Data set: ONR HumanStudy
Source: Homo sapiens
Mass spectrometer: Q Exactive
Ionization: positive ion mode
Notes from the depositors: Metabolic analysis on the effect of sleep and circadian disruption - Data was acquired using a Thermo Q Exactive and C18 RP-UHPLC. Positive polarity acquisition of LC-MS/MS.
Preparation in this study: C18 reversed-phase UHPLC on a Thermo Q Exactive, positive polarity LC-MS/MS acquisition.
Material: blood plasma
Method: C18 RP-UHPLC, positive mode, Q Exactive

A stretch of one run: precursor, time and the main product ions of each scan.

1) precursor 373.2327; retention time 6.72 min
Peak	m/z (Th)	Relative
1	90.977	97
2	327.226	100
3	328.230	26
4	373.236	24

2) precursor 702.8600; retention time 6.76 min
Peak	m/z (Th)	Relative
1	86.097	10
2	90.977	58
3	158.964	54
4	184.073	100
5	226.931	4
6	226.951	90
7	294.943	11
8	362.929	6

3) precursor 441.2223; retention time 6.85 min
Peak	m/z (Th)	Relative
1	59.061	15
2	86.876	4
3	90.977	100
4	158.966	7
5	159.176	4
6	177.871	5
7	293.917	5
8	314.189	4
9	327.226	98
10	328.234	8
11	355.267	5
12	373.232	75
13	374.241	15

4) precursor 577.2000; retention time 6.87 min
Peak	m/z (Th)	Relative
1	65.939	5
2	90.977	59
3	95.912	6
4	164.922	28
5	219.230	6
6	327.225	74
7	328.233	12
8	335.355	6
9	355.857	6
10	359.075	7
11	373.232	100
12	374.241	22
13	394.404	8
14	482.042	8

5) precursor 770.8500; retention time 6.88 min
Peak	m/z (Th)	Relative
1	86.097	6
2	90.977	59
3	158.964	68
4	184.073	46
5	198.092	12
6	226.951	100
7	294.942	7
8	348.138	4
9	362.931	6
10	483.678	4

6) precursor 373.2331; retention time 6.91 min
Peak	m/z (Th)	Relative
1	90.977	98
2	327.191	7
3	327.226	100
4	328.229	27
5	373.235	20

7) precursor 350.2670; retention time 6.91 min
Peak	m/z (Th)	Relative
1	69.071	4
2	90.977	8
3	184.075	6
4	251.771	6
5	283.092	6
6	304.260	96
7	305.267	11
8	311.127	18
9	311.200	7
10	346.234	6
11	350.267	100

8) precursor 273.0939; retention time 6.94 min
Peak	m/z (Th)	Relative
1	118.972	1
2	150.102	5
3	233.078	1
4	273.094	100

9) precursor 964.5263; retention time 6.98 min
Peak	m/z (Th)	Relative
1	65.881	6
2	74.906	5
3	83.873	5
4	86.096	48
5	146.982	100
6	262.238	6
7	383.154	7
8	570.435	7
9	645.489	18

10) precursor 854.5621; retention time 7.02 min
Peak	m/z (Th)	Relative
1	86.097	57
2	123.120	7
3	146.982	100
4	184.076	33
5	226.952	9
6	289.681	7
7	339.760	9
8	671.513	10

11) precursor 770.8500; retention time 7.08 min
Peak	m/z (Th)	Relative
1	86.097	6
2	90.977	66
3	158.964	60
4	184.076	59
5	198.092	5
6	226.951	100
7	294.941	7
8	317.133	4
9	362.930	8

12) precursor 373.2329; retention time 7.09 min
Peak	m/z (Th)	Relative
1	90.977	96
2	327.226	100
3	328.231	19
4	373.236	21

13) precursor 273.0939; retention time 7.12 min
Peak	m/z (Th)	Relative
1	62.982	1
2	88.076	1
3	117.033	1
4	146.893	1
5	150.105	4
6	233.078	1
7	273.094	100

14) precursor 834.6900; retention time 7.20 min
Peak	m/z (Th)	Relative
1	86.097	13
2	146.983	4
3	184.073	100
4	185.078	9
5	834.693	12

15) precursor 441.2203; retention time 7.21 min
Peak	m/z (Th)	Relative
1	59.061	8
2	90.977	88
3	91.924	5
4	154.160	4
5	158.965	10
6	271.156	5
7	327.226	100
8	328.235	28
9	347.901	5
10	373.233	89
11	374.242	25

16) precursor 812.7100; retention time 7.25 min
Peak	m/z (Th)	Relative
1	86.097	5
2	146.983	7
3	150.104	4
4	184.074	14
5	252.271	5
6	264.268	100
7	265.276	13
8	282.283	9

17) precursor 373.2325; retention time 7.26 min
Peak	m/z (Th)	Relative
1	90.977	100
2	148.100	4
3	327.226	85
4	328.236	21

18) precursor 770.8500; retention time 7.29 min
Peak	m/z (Th)	Relative
1	86.097	6
2	90.977	62
3	158.964	56
4	184.073	94
5	185.079	4
6	226.951	100
7	294.941	14
8	362.929	11
9	444.379	5
10	522.108	4

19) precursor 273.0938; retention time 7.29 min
Peak	m/z (Th)	Relative
1	62.983	1
2	66.082	1
3	66.967	1
4	68.050	1
5	118.973	1
6	133.911	1
7	150.104	4
8	233.079	1
9	273.094	100

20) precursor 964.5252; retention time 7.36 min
Peak	m/z (Th)	Relative
1	67.055	4
2	86.096	72
3	146.982	100
4	645.495	21
5	646.494	6

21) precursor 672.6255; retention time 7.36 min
Peak	m/z (Th)	Relative
1	59.999	7
2	73.029	9
3	89.061	7
4	90.977	8
5	146.984	8
6	184.075	12
7	348.813	8
8	489.371	10
9	501.588	8
10	613.351	9
11	626.633	9
12	668.122	9
13	672.627	100

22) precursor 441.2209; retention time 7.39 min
Peak	m/z (Th)	Relative
1	59.061	9
2	76.071	5
3	79.872	5
4	87.045	5
5	90.976	100
6	153.978	6
7	158.965	6
8	193.060	6
9	271.771	6
10	327.225	98
11	328.234	24
12	373.232	77
13	374.239	12

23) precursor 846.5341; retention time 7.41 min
Peak	m/z (Th)	Relative
1	62.902	6
2	86.096	66
3	87.004	6
4	103.088	6
5	106.969	6
6	140.070	6
7	143.120	8
8	144.997	7
9	146.982	100
10	184.075	12
11	328.185	9
12	433.808	7
13	447.721	8

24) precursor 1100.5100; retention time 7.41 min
Peak	m/z (Th)	Relative
1	64.082	5
2	86.096	39
3	146.982	73
4	237.079	100
5	238.083	9
6	270.817	6

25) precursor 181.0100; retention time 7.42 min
Peak	m/z (Th)	Relative
1	98.962	9
2	113.963	11
3	116.972	100
4	118.968	18
5	125.973	5
6	131.975	5
7	139.988	86
8	140.070	5
9	140.996	20
10	141.985	8
11	148.963	7

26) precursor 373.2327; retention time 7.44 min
Peak	m/z (Th)	Relative
1	90.977	100
2	327.226	96
3	328.228	25
4	373.238	20

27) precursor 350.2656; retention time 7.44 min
Peak	m/z (Th)	Relative
1	62.015	5
2	117.068	6
3	117.850	6
4	117.975	6
5	168.192	6
6	184.076	10
7	188.974	6
8	304.260	85
9	305.269	11
10	311.128	25
11	350.266	100

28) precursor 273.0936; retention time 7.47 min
Peak	m/z (Th)	Relative
1	62.982	1
2	150.105	5
3	233.079	1
4	273.094	100

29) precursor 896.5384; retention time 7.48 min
Peak	m/z (Th)	Relative
1	79.055	4
2	85.102	4
3	86.096	73
4	91.055	5
5	95.086	5
6	146.982	100
7	645.481	27
8	646.502	16
9	647.503	4
10	769.485	7
11	828.566	5

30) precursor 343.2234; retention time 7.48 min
Peak	m/z (Th)	Relative
1	74.003	5
2	74.878	6
3	90.972	5
4	90.978	22
5	184.076	9
6	202.961	6
7	213.025	6
8	222.203	5
9	299.200	22
10	343.222	100

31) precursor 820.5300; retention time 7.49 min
Peak	m/z (Th)	Relative
1	86.097	39
2	124.921	5
3	125.001	4
4	143.119	5
5	146.982	37
6	154.143	5
7	162.957	6
8	184.073	100
9	310.296	4
10	440.726	5
11	639.506	17
12	771.207	5

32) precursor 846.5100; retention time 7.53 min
Peak	m/z (Th)	Relative
1	64.020	6
2	86.096	48
3	135.105	6
4	139.034	7
5	143.119	7
6	146.981	100
7	184.076	11
8	246.877	7
9	595.478	9
10	597.482	12

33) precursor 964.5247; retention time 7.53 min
Peak	m/z (Th)	Relative
1	86.096	76
2	119.087	5
3	146.982	100
4	277.116	4
5	645.494	17
6	646.496	7
7	769.507	4
8	829.575	5

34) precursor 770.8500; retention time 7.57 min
Peak	m/z (Th)	Relative
1	86.097	8
2	90.977	41
3	158.964	35
4	184.073	100
5	185.079	6
6	226.951	63
7	236.240	5
8	250.255	6
9	294.941	6
10	362.930	5

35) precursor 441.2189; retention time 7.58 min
Peak	m/z (Th)	Relative
1	59.061	11
2	90.976	95
3	207.809	6
4	271.157	7
5	321.924	7
6	326.745	8
7	327.226	100
8	328.234	26
9	373.232	66
10	374.240	13
11	378.293	6

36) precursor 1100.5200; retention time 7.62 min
Peak	m/z (Th)	Relative
1	86.097	26
2	146.982	47
3	237.079	100
4	238.084	15
5	645.492	4

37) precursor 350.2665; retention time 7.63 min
Peak	m/z (Th)	Relative
1	83.108	7
2	184.076	45
3	199.078	7
4	304.259	72
5	311.128	8
6	350.267	100

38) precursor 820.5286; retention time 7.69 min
Peak	m/z (Th)	Relative
1	86.096	49
2	104.107	5
3	125.000	9
4	146.982	11
5	162.955	10
6	184.073	100
7	185.077	6
